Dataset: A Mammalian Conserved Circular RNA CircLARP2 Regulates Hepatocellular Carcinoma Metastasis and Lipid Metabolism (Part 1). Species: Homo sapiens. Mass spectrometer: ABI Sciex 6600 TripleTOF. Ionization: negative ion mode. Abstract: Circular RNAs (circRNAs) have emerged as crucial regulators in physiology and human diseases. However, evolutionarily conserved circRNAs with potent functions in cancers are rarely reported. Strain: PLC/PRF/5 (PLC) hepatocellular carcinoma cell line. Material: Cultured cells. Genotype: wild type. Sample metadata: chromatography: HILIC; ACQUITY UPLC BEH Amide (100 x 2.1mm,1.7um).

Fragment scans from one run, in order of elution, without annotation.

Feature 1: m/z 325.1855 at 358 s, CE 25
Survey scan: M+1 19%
104.9532 : 7 | 108.9229 : 7 | 112.9857 : 5 | 126.9044 : 7
144.9037 : 6 | 144.9430 : 4 | 146.9607 : 9 | 174.9557 : 11
188.9499 : 4 | 189.0083 : 36 | 279.8580 : 7 | 325.1845 : 100

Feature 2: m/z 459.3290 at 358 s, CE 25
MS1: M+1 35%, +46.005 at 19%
99.1146 : 6 | 174.9548 : 14 | 254.9210 : 13 | 459.3300 : 100

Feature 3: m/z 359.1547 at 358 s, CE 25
112.9848 : 2 | 146.8769 : 2 | 154.8986 : 3 | 164.9269 : 4
215.9008 : 2 | 266.2334 : 2 | 359.1549 : 100

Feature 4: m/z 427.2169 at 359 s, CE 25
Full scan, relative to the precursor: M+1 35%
112.9849 : 6 | 214.2345 : 9 | 215.1689 : 4 | 274.2638 : 4
427.2173 : 100

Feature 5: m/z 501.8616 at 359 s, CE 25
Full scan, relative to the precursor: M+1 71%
86.4755 : 16 | 94.3103 : 16 | 163.6692 : 16 | 174.9555 : 100
214.4204 : 37 | 331.7928 : 17

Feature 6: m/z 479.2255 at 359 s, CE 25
76.0847 : 15 | 91.9677 : 15 | 174.0822 : 14 | 174.9565 : 30
206.9165 : 35 | 274.9050 : 100 | 318.0229 : 17 | 342.8920 : 30
391.8212 : 18

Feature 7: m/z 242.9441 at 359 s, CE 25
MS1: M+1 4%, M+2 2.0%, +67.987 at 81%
146.9608 : 25 | 148.9567 : 2 | 174.9559 : 100

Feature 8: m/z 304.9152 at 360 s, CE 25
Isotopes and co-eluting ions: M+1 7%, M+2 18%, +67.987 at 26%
146.9608 : 17 | 174.9559 : 100 | 248.9246 : 1 | 304.9152 : 4

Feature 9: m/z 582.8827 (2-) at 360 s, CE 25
80.7208 : 6 | 95.1077 : 6 | 100.7306 : 7 | 174.9557 : 65
214.5334 : 20 | 242.9441 : 100 | 310.8694 : 6 | 310.9295 : 33
336.2141 : 6 | 369.5523 : 6 | 378.8637 : 12 | 378.9192 : 11
446.8497 : 13 | 991.1267 : 8

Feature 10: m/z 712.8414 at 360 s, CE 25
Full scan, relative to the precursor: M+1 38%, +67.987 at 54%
97.8690 : 10 | 112.9850 : 21 | 120.1549 : 10 | 137.0415 : 9
174.9556 : 12 | 220.8083 : 9 | 304.9151 : 100 | 372.9024 : 18
375.2647 : 11

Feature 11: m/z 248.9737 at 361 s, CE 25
112.9849 : 100 | 136.9093 : 1 | 180.9120 : 12 | 180.9235 : 5
180.9731 : 3 | 216.0513 : 1 | 248.9740 : 91

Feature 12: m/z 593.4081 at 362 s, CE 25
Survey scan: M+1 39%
268.8060 : 88 | 392.1205 : 100 | 399.9073 : 74 | 474.7804 : 83

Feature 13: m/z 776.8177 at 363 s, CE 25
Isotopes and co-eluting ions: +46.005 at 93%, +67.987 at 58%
148.1591 : 91 | 149.4410 : 87 | 200.9130 : 100

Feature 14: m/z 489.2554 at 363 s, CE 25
115.8745 : 9 | 148.9562 : 33 | 174.9551 : 16 | 216.9446 : 100
275.0734 : 10 | 284.9330 : 78 | 359.1552 : 42 | 427.2171 : 33
443.2506 : 18

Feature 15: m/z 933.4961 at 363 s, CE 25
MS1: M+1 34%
121.9591 : 19 | 150.9609 : 18 | 178.8763 : 18 | 213.9014 : 26
213.9247 : 43 | 283.2438 : 30 | 298.1445 : 17 | 327.2344 : 100
618.6824 : 18 | 865.5100 : 35

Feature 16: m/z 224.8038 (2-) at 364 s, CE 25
89.0239 : 26 | 108.6380 : 5 | 112.9850 : 7 | 126.9051 : 6
149.8514 : 4 | 156.8956 : 11 | 157.0117 : 25 | 178.9328 : 8
196.9445 : 9 | 224.8048 : 100

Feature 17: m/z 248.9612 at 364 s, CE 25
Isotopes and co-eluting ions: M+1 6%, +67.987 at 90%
112.9849 : 100 | 180.9120 : 11 | 180.9236 : 6 | 180.9727 : 3

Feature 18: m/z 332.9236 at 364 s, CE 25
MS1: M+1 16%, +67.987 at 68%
112.9849 : 100 | 139.1557 : 5 | 174.9557 : 8 | 180.9728 : 10
196.8848 : 8 | 214.8174 : 9 | 214.8387 : 9 | 248.9764 : 4
265.1493 : 23

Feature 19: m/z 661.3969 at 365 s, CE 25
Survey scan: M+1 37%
112.9850 : 100 | 164.9839 : 15 | 213.8460 : 53 | 238.0172 : 15
252.7755 : 17 | 332.1315 : 17 | 610.8669 : 16

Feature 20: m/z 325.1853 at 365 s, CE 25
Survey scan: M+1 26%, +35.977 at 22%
82.9479 : 4 | 104.9533 : 4 | 126.9041 : 5 | 130.8292 : 4
144.9029 : 4 | 146.9606 : 6 | 174.9561 : 12 | 189.0079 : 34
228.9594 : 4 | 279.8547 : 5 | 325.1856 : 100

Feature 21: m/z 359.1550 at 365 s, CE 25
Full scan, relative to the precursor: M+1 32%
112.9842 : 3 | 154.8986 : 6 | 164.9269 : 9 | 174.9557 : 6
290.9365 : 5 | 359.1549 : 100

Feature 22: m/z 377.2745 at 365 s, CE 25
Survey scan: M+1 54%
104.9533 : 100 | 112.9850 : 32 | 174.9558 : 45 | 240.8701 : 40
240.9637 : 35

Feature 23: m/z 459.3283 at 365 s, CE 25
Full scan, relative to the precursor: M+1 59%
120.1184 : 8 | 174.9558 : 15 | 213.9646 : 22 | 254.9210 : 12
410.0377 : 8 | 459.3290 : 100

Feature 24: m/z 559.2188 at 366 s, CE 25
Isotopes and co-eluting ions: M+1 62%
193.8407 : 15 | 218.9832 : 22 | 227.9769 : 19 | 254.8843 : 14
286.9385 : 33 | 471.7013 : 15 | 559.2180 : 100

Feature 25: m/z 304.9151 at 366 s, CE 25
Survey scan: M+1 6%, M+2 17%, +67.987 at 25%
146.9607 : 17 | 174.9559 : 100 | 276.9200 : 1 | 304.9156 : 3

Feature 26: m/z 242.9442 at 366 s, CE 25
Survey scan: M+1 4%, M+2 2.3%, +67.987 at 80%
146.9608 : 26 | 148.9563 : 2 | 174.9559 : 100

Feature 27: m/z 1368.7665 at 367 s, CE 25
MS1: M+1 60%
87.0081 : 42 | 124.0931 : 33 | 158.8887 : 34 | 214.2385 : 100
260.7108 : 40 | 290.0893 : 79

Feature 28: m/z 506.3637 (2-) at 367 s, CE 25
196.0387 : 6 | 214.1377 : 14 | 411.4369 : 5 | 506.3636 : 100

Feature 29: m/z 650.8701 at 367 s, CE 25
94.9905 : 14 | 124.1521 : 13 | 156.9062 : 13 | 174.9561 : 75
175.0485 : 13 | 209.1833 : 12 | 242.9437 : 100 | 310.9345 : 31
365.3438 : 60 | 378.8632 : 22 | 378.9174 : 15 | 446.8491 : 16
532.9561 : 15 | 590.4208 : 38

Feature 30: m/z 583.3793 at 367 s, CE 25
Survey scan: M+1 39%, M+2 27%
87.9336 : 19 | 99.0555 : 22 | 174.9565 : 100 | 183.8270 : 20
201.1789 : 20 | 242.9448 : 49 | 306.1769 : 19 | 464.0630 : 23

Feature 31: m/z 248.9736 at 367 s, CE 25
112.9849 : 100 | 180.9119 : 11 | 180.9233 : 6 | 180.9735 : 3
248.9740 : 82

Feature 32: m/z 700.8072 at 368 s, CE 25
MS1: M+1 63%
92.0171 : 42 | 105.9647 : 40 | 109.0300 : 48 | 112.9853 : 65
147.9116 : 45 | 216.2194 : 100 | 304.9138 : 59

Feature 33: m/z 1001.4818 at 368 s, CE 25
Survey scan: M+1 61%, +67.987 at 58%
112.9852 : 13 | 152.9961 : 17 | 283.2437 : 30 | 327.2348 : 100
580.3901 : 14 | 865.5042 : 46

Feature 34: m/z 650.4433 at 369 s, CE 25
136.1764 : 15 | 174.9561 : 99 | 215.7600 : 17 | 242.9446 : 100
310.9341 : 33 | 365.3430 : 63 | 378.8666 : 16 | 383.2442 : 15
446.8428 : 18 | 509.1595 : 14 | 590.4261 : 63

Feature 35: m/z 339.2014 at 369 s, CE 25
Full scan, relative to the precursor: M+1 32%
76.9616 : 2 | 102.0795 : 2 | 112.9851 : 4 | 134.9759 : 4
136.1347 : 2 | 158.9282 : 3 | 186.9296 : 3 | 202.9651 : 5
214.8909 : 3 | 214.9114 : 5 | 270.8900 : 4 | 288.9048 : 5
292.9137 : 3 | 301.9072 : 5 | 339.2011 : 100

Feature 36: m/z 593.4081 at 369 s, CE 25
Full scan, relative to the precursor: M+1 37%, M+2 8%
79.2802 : 57 | 208.7426 : 54 | 216.9384 : 100 | 285.3182 : 76
478.9732 : 68

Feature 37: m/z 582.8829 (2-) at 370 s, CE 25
77.1190 : 4 | 112.9856 : 6 | 120.8059 : 4 | 150.1884 : 4
174.9559 : 69 | 179.9402 : 5 | 184.4365 : 5 | 240.8774 : 4
242.9441 : 100 | 305.1490 : 4 | 310.8716 : 5 | 310.9320 : 41
346.4760 : 5 | 378.8615 : 15 | 378.9218 : 17 | 423.4583 : 5
446.8477 : 10 | 505.9323 : 5 | 718.8965 : 5 | 1090.1643 : 6

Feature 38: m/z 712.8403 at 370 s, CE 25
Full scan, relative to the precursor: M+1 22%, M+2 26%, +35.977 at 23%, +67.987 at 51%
112.9848 : 15 | 170.1055 : 8 | 174.9562 : 16 | 254.1093 : 8
304.9151 : 100 | 372.9044 : 21

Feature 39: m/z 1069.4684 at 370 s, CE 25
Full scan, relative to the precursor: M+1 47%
112.9851 : 41 | 275.9975 : 20 | 327.2350 : 100 | 334.9613 : 20
865.5059 : 62 | 887.9034 : 23 | 962.3022 : 22 | 1028.6715 : 21

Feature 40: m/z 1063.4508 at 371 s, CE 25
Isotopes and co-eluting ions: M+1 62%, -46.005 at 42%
112.9849 : 100 | 187.0787 : 52 | 235.9920 : 48 | 236.9488 : 47
301.9437 : 49 | 310.9858 : 62 | 621.2158 : 78 | 815.4044 : 58
1044.3884 : 57

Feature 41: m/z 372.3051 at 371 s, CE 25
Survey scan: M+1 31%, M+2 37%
103.9192 : 4 | 146.9607 : 3 | 160.9402 : 3 | 174.9559 : 100
216.8916 : 2 | 221.8324 : 3 | 235.9282 : 14 | 271.2348 : 3
276.9205 : 3 | 291.7869 : 3 | 304.9153 : 54 | 341.0079 : 3

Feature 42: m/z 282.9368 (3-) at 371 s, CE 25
121.9590 : 9 | 142.4868 : 8 | 146.9607 : 100 | 148.9565 : 11
152.9781 : 23 | 169.0728 : 8 | 174.9558 : 14 | 195.9177 : 9
214.9489 : 35 | 222.5843 : 9 | 272.9762 : 10 | 575.8533 : 11

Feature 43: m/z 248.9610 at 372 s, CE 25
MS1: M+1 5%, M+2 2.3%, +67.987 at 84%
112.9849 : 100 | 180.9120 : 10 | 180.9236 : 5 | 180.9724 : 2
198.9237 : 1

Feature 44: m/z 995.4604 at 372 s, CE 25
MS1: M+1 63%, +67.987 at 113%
112.9849 : 16 | 162.0301 : 10 | 214.0688 : 20 | 214.0915 : 22
251.9546 : 12 | 301.9399 : 15 | 323.6964 : 12 | 326.0681 : 11
328.9969 : 100 | 338.8724 : 12 | 593.2226 : 17

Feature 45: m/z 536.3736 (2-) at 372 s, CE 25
83.2082 : 8 | 112.9848 : 31 | 126.2861 : 8 | 170.1152 : 8
174.9569 : 10 | 203.1365 : 10 | 216.3142 : 16 | 248.9610 : 21
280.5366 : 8 | 303.3104 : 8 | 323.4218 : 9 | 332.8663 : 9
339.3275 : 100 | 400.8506 : 13 | 462.5547 : 10 | 462.6803 : 9
468.8329 : 9 | 536.3734 : 67 | 831.4109 : 8 | 1068.3802 : 9

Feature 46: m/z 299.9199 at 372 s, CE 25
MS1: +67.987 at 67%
86.5246 : 17 | 183.9124 : 62 | 187.9418 : 100 | 231.9323 : 41

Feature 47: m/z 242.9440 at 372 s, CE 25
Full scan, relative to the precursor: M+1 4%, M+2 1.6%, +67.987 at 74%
146.9607 : 27 | 174.9558 : 100

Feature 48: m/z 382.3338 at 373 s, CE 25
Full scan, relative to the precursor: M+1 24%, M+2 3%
170.1208 : 43 | 178.9488 : 100 | 207.1299 : 37 | 216.2320 : 100
246.9192 : 47 | 247.0114 : 43 | 376.3818 : 53

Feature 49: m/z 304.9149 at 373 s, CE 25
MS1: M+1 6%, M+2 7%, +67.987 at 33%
146.9608 : 17 | 174.9559 : 100 | 248.9245 : 1 | 276.9208 : 1
304.9152 : 4

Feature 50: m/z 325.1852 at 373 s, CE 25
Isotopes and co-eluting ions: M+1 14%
108.9229 : 2 | 126.9041 : 1 | 144.9040 : 1 | 144.9427 : 2
146.9606 : 3 | 153.8741 : 1 | 174.9556 : 5 | 178.9482 : 2
188.9311 : 1 | 188.9491 : 2 | 189.0079 : 12 | 215.7817 : 3
256.9106 : 2 | 279.8582 : 2 | 296.8699 : 1 | 325.1851 : 100

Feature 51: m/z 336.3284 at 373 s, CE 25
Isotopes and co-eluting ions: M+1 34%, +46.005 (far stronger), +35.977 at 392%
80.9051 : 2 | 112.9388 : 2 | 117.8676 : 2 | 132.9788 : 10
145.1767 : 2 | 146.9386 : 2 | 156.9296 : 2 | 200.9667 : 16
206.9722 : 6 | 218.1733 : 2 | 243.8802 : 4 | 261.8909 : 7
268.9552 : 2 | 305.7652 : 2 | 336.3285 : 100
